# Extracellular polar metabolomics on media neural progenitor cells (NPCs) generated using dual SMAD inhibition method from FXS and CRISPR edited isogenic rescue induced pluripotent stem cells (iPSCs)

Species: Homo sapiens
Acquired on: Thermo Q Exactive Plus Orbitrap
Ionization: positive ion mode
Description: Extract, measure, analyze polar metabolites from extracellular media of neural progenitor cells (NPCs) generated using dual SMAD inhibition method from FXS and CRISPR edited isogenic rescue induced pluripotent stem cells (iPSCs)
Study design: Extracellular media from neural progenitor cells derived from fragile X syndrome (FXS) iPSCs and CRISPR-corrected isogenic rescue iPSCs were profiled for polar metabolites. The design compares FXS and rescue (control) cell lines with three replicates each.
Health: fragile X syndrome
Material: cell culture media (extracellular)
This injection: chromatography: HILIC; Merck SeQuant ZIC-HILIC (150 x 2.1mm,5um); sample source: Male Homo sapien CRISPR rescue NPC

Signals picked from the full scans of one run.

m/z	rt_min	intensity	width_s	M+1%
257.113	15.52	4.0e4	62	-
316.950	15.52	3.2e4	13	-
105.106	15.54	7.6e4	35	-
118.090	15.54	7.2e4	55	-
143.118	15.54	6.0e4	135	-
123.060	15.54	5.9e4	22	-
235.913	15.54	4.0e4	13	-
241.179	15.54	3.6e4	16	-
171.076	15.54	3.5e4	19	-
114.105	15.54	3.0e4	30	-
122.086	15.57	4.4e4	101	-
313.175	15.59	4.1e4	26	-
100.025	15.62	3.6e4	10	-
203.006	15.64	3.5e4	17	-
195.088	15.64	3.1e4	19	-
123.051	15.69	5.9e4	181	-
116.118	15.69	4.9e4	38	-
370.981	15.69	4.8e4	59	-
162.112	15.69	4.6e4	30	-
123.052	15.69	4.5e4	7	-
312.944	15.69	3.1e4	10	-
136.056	15.69	2.8e4	7	-
123.080	15.69	2.6e4	13	-
453.902	15.71	4.4e4	55	-
122.096	15.71	4.4e4	38	-
168.102	15.71	3.9e4	45	-
175.108	15.71	3.2e4	26	-
113.103	15.71	3.1e4	10	-
278.995	15.74	4.9e4	12	-
122.077	15.74	4.7e4	23	-
142.134	15.74	3.7e4	26	-
176.139	15.74	3.2e4	16	-
118.082	15.76	8.1e4	33	-
473.851	15.76	3.4e4	16	-
174.076	15.79	3.7e4	12	-
148.144	15.81	4.2e4	33	-
193.097	15.81	4.1e4	20	-
142.050	15.81	4.0e4	42	-
157.028	15.81	3.6e4	19	-
107.070	15.83	4.0e4	32	-
